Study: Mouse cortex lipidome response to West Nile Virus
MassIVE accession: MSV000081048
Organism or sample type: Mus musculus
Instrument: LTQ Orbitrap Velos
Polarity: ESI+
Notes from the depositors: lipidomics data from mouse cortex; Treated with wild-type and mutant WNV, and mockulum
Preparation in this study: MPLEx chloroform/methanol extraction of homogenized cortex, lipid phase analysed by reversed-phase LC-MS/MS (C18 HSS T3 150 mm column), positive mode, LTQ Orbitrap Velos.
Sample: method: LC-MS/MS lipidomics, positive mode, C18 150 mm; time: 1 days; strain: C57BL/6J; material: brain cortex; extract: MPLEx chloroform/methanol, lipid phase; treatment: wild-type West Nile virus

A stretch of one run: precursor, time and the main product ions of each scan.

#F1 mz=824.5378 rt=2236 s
184.073,100  294.315,16  641.514,15  665.517,9  341.305,9  683.516,9  568.250,7  389.213,6  106.849,6  446.283,6  691.449,6  477.163,5  347.135,5  323.870,5  599.439,5  781.428,5  237.110,5  428.315,5

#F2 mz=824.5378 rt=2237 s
806.539,100  824.532,93  683.637,35  748.557,31  765.561,29  788.632,16  433.250,13  781.487,12  641.625,11  807.448,9  737.433,8  392.272,8  726.478,8  606.498,7  386.155,7  734.549,7  766.504,7  681.701,6

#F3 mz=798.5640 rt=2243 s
615.495,100  184.073,34  146.982,17  739.487,9  575.503,3

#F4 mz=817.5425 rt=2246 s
799.606,100  481.288,90  457.326,51  676.569,29  781.628,19  523.262,14  532.443,14  741.569,14  671.446,11  184.218,11  758.412,11  479.380,11  574.757,11  548.295,11  723.773,10  649.700,9  658.614,9  674.725,9

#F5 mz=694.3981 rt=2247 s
676.415,100  448.951,58  650.365,58  609.229,57  604.552,56  233.209,49  335.066,42  551.686,40  184.103,38  438.202,27  599.530,26  359.101,24  597.367,23  483.370,21  596.404,20  452.456,19  580.663,18  387.001,18

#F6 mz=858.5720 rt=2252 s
207.998,100  673.515,33  184.073,32  509.204,27  120.966,20  651.534,16  531.185,7  771.484,6  549.195,6  110.021,3  487.220,3  691.519,3  373.207,3  207.883,2  328.117,2

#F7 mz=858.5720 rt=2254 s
673.503,100  771.518,68  760.553,26  651.538,22  509.260,14  207.971,13  799.562,6  841.367,5  800.755,5  822.768,5  613.569,4  574.162,3  402.265,3  798.579,3  772.637,3  773.504,3  849.584,2  531.593,2

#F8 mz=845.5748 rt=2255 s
219.174,100  163.112,46  364.186,18  662.480,14  470.229,12  184.073,11  346.176,8  704.486,3  508.278,3  709.542,3  526.566,3  131.151,2  737.336,2  284.238,2  155.029,2  111.928,2  417.328,2  158.857,2

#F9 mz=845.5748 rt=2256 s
688.402,100  632.392,29  786.587,11  526.325,9  470.294,8  827.650,6  219.162,5  576.358,4  744.510,4  784.656,3  802.633,2

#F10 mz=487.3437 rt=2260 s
470.315,100  469.371,74  487.349,54  348.374,34  404.322,24  471.305,14  386.354,10  208.022,7  349.311,4  442.365,4  206.011,3  292.207,2  405.185,2

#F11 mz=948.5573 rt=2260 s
861.430,100  511.206,30  510.206,29  509.205,23  286.990,17  860.432,10  287.998,9  862.418,8  533.185,7  459.002,7  297.707,6  750.950,6  696.997,6  194.020,6  363.168,5  485.023,5  532.295,5  311.130,5

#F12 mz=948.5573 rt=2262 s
861.532,100  860.566,29  862.546,22  863.511,20  930.558,10  286.901,9  619.187,8  683.622,8  620.204,7  684.628,7  510.469,6  850.905,6  828.825,5  905.568,4  256.717,3  724.662,3  888.883,3  764.962,3

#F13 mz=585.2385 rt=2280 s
568.117,100  211.150,22  339.961,14  568.870,2

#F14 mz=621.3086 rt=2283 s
565.251,100  621.317,73  509.278,14  377.069,5  591.296,4  565.922,4  335.144,2

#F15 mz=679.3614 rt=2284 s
662.612,100  661.523,55  543.727,19  561.382,18  522.429,11  621.382,11  594.195,11  460.253,10  547.328,9  405.285,9  373.321,9  167.138,9  479.271,8  538.472,8  295.293,8  585.870,8  647.056,8  555.518,7

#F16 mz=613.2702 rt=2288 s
357.095,100  551.033,74  527.913,72  557.264,66  595.572,64  455.232,63  434.503,51  355.964,49  577.487,44  303.171,30  180.835,20  308.215,15

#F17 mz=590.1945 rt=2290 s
573.458,100  572.493,29  571.488,28  377.221,13  305.206,13  544.420,11  505.087,10  545.381,10  554.488,10  529.070,8  291.271,8  515.268,7  531.293,7  555.462,7  480.103,6  395.298,6  341.283,6  448.736,6

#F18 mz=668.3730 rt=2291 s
623.315,100  511.190,27  510.189,22  435.158,13  434.156,13  223.052,12  454.124,12  279.115,11  622.314,10  280.117,10  224.054,10  455.124,9  311.295,6  117.010,6  433.155,6  567.254,5  281.122,5  453.120,4

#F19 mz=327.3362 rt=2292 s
98.984,100  233.036,18  174.992,16  153.069,10  164.919,8  251.047,7  229.098,6  109.101,6  123.116,5  128.953,5  133.101,5  215.068,5  133.085,5  228.008,4  91.048,4  269.127,4  211.248,4  219.865,4

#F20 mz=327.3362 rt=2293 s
250.963,100  309.242,21  281.254,17  267.320,14  133.092,6  175.011,5  253.124,4  166.168,4  285.154,3  97.016,3  261.190,2  215.041,2

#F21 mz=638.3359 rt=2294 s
582.245,100  526.183,37  393.084,12  581.243,12  525.181,9  394.089,9  311.293,6  337.025,4  341.795,4  184.074,4  186.213,4  588.802,4  106.853,4  168.157,4  600.886,3  600.527,3  112.947,3  170.984,3

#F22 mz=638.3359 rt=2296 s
582.258,100  581.308,22  593.652,8  552.945,4  621.573,4  526.330,3  578.515,2  184.006,2  589.909,2

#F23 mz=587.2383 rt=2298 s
570.219,100  569.511,42  211.090,16  341.990,13  213.153,4  341.032,4  568.355,4  339.959,4  523.354,3  212.194,3  526.064,2  524.436,2

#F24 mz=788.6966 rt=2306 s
184.073,100  647.471,4  339.291,3  120.119,3  273.085,2  102.095,2  583.192,2  136.110,2  347.707,2  260.215,2

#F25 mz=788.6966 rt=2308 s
435.340,100  647.540,23  770.594,13  184.041,9  603.673,6  712.646,5  730.684,5  745.510,4  616.512,3  729.956,3  779.453,3  752.644,3

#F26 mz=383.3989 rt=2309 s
365.253,100  327.173,27  323.157,20  247.284,16  325.245,15  250.229,13  168.952,13  338.878,12  309.170,11  294.980,11  243.262,9  235.199,9  189.107,9  271.113,9  207.125,8  366.215,8  352.372,8  347.660,8

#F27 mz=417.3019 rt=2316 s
400.234,100  334.186,50  205.987,27  170.032,9  278.276,5  214.142,4  212.209,3  401.263,3  399.270,2  372.223,2

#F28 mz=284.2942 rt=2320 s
266.204,100  248.219,48  267.225,29  249.214,12  213.153,3  247.282,3  199.241,3  192.150,3  178.201,2  265.291,2  156.158,2  185.149,2  150.171,2  164.128,2

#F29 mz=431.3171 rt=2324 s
414.312,100  348.208,60  320.871,40  205.987,21  318.872,19  169.987,10  208.880,4  228.207,3  415.319,2

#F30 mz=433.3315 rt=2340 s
98.984,100  210.950,26  208.953,21  433.327,16  416.289,9  350.242,8  208.069,4  320.918,4  322.916,4  212.947,3

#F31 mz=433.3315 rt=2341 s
320.889,100  322.864,72  416.329,16  318.884,11  210.912,10  208.998,9  415.379,6  350.166,6  289.180,5  307.174,5  293.157,5  127.080,4  323.908,3  141.117,3  321.950,2  208.153,2

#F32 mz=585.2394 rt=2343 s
567.976,100  211.168,13  340.019,9  521.518,9  255.194,7  566.471,7  522.488,6  195.030,6  539.395,5  283.320,4  371.230,4  540.539,4  549.447,4  550.495,3  527.324,3  413.307,3  569.079,3  339.418,2

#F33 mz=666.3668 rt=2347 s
621.310,100  509.185,41  565.247,12  335.177,11  279.114,9  453.122,8  271.205,8  433.153,5  223.052,4  215.143,3

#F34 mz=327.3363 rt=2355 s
98.984,100  233.035,17  174.992,15  153.069,11  164.920,11  128.953,6  137.108,5  251.049,5  242.298,4  90.074,4  177.814,4  109.082,4  307.774,4

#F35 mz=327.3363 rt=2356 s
250.971,100  309.278,17  281.269,11  174.978,10  268.284,6  310.174,6  267.087,5  291.283,4  221.253,4  265.285,3  263.278,3  242.004,2  311.273,2  211.210,2  153.021,2  285.315,2

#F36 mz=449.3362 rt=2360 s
431.303,100  393.176,37  421.829,23  432.942,19  313.235,10  363.210,10  389.466,10  391.141,10  321.195,10  305.315,10  404.290,9  191.150,9  224.101,8  263.289,8  259.211,8  358.695,7  109.033,7  403.213,6

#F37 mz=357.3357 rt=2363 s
339.276,100  245.194,98  340.183,36  115.065,31  285.317,27  269.149,20  299.071,18  271.990,18  341.153,16  227.001,15  133.043,14  312.312,12  321.343,11  311.209,10  268.052,9  269.852,6  338.180,6  271.120,6

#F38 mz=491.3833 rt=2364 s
473.463,100  446.399,16  483.327,12  407.241,11  432.667,11  342.025,10  455.527,10  419.376,9  307.138,9  434.698,8  251.157,7  450.891,6  207.219,6  403.392,6  300.159,5  319.234,5  435.345,5  443.903,4

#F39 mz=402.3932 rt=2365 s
283.216,100  385.147,93  384.251,69  357.207,59  339.264,48  366.248,40  316.951,39  342.067,31  318.174,28  321.141,21  356.376,16  311.210,15  206.160,13  300.333,13  135.041,12  294.290,12  284.704,12  231.155,11

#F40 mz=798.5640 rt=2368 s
184.073,100  615.495,16  294.315,10  129.055,10  392.293,7  448.056,4  346.116,4  461.047,3  142.154,3  160.052,3  513.438,3  473.725,3  776.198,3

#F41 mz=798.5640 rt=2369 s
780.663,100  739.551,52  657.565,28  184.034,12  755.556,8  789.430,7  615.537,5  392.454,5  639.800,5  781.604,4  613.741,4  756.918,4  737.652,4  722.281,4  778.385,4  740.984,3  675.744,3  771.915,3

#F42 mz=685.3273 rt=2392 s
430.098,100  429.076,62  667.813,26  356.257,19  355.124,16  341.963,15  625.229,12  341.163,9  640.697,7  599.919,5  565.611,5  540.539,5  431.246,5  649.292,5  624.203,5  601.831,5  598.693,4  642.114,4

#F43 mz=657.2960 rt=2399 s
640.205,100  622.245,92  639.441,30  292.017,17  274.098,11  621.284,10  598.897,6  204.002,5  572.003,5  551.799,5  597.287,4  556.604,4  569.352,4  269.150,3  581.745,3  389.866,3  313.172,3  559.727,3

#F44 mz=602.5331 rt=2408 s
539.523,100  557.414,69  602.531,21  584.260,17  516.871,8  447.456,4  585.344,3  542.264,3  558.230,3  467.511,2  592.867,2  546.379,2

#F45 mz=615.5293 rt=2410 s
598.482,100  552.557,92  532.916,74  597.348,69  416.213,64  571.525,64  358.014,58  585.337,53  520.787,41  341.252,37  365.402,34  541.006,33  481.132,31  284.257,30  487.467,28  577.563,28  582.266,27  367.223,26

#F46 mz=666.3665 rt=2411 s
621.309,100  509.184,38  565.246,13  279.114,9  335.176,9  453.121,8  271.205,7  433.153,5  223.052,4  215.142,3  227.200,3

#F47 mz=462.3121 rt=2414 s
256.213,100  444.315,48  254.209,42  220.037,27  207.067,11  236.231,9  445.290,7  179.012,7  125.035,3  257.303,2

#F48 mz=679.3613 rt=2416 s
662.528,100  661.626,79  621.449,29  660.948,26  633.630,19  593.537,17  597.008,16  594.778,14  410.304,14  514.926,13  623.471,11  634.702,11  439.272,10  585.854,10  628.338,10  518.566,8  591.481,8  545.329,8

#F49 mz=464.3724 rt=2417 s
256.263,100  181.059,74  127.012,64  209.053,53  222.085,31  254.247,19  446.300,16  257.267,7  125.015,6  180.065,6  191.043,5  165.028,5  258.269,5  179.062,5  236.237,4  208.060,4  171.138,4  126.018,3

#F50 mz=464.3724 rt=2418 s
256.185,100  464.369,56  419.317,45  446.269,44  254.170,36  221.998,30  447.300,14  208.934,12  257.199,8  180.978,7  236.259,5  258.235,5  221.159,3  378.890,3  418.678,2

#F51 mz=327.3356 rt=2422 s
250.994,100  309.225,22  281.253,20  267.014,8  310.372,5  174.944,5  132.972,4  255.183,3  304.688,3  263.225,3  256.096,3  110.989,3  183.040,2  239.129,2  243.133,2

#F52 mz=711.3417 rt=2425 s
694.216,100  666.409,16  613.621,13  665.563,9  337.295,8  692.682,8  608.106,7  264.207,6  653.000,5  651.234,5  612.790,5  626.007,4  594.911,4  667.091,4  638.286,4  354.688,4  678.475,3  556.527,3

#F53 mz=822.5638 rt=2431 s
804.552,100  184.051,15  496.392,6  779.502,6  681.501,5  763.482,5  586.378,4  604.392,3  431.240,3  786.594,2  368.171,2

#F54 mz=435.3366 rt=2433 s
98.984,100  210.950,19  171.149,17  154.122,12  212.947,7  208.953,6  128.953,2  109.101,2

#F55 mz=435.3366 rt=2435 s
322.892,100  324.951,37  320.886,32  417.394,17  291.176,15  211.011,13  418.472,12  171.155,11  141.143,10  323.901,9  276.095,8  277.148,8  390.354,8  290.129,7  321.901,7  208.943,7  128.152,6  309.195,5

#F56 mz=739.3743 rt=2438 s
375.233,100  720.538,71  598.576,71  597.622,66  721.472,45  694.481,41  376.239,36  693.840,23  341.379,20  678.805,20  675.685,16  618.740,15  695.288,14  477.292,12  283.224,12  722.449,12  677.369,11  679.480,11

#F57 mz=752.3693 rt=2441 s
610.491,100  653.587,77  611.601,75  734.594,67  184.033,49  733.641,46  667.161,46  654.638,44  707.750,16  735.614,15  473.418,14  693.090,13  466.215,11  449.244,11  364.162,10  742.931,10  590.510,9  327.310,8

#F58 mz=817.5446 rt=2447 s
808.408,100  576.262,96  632.366,86  757.645,43  729.352,36  685.592,32  505.413,32  433.339,32  435.322,29  733.014,27  713.507,27  688.424,23  785.206,23  716.090,22  465.444,21  645.404,21  585.567,21  774.693,20

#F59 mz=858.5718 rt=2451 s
207.998,100  673.516,41  120.966,20  184.073,15  651.534,13  509.205,5  771.482,5  95.086,4  110.021,4  131.085,3  91.054,3  487.222,3  139.912,2

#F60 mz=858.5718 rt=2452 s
673.480,100  771.562,30  651.589,12  207.938,10  760.583,7  524.423,3
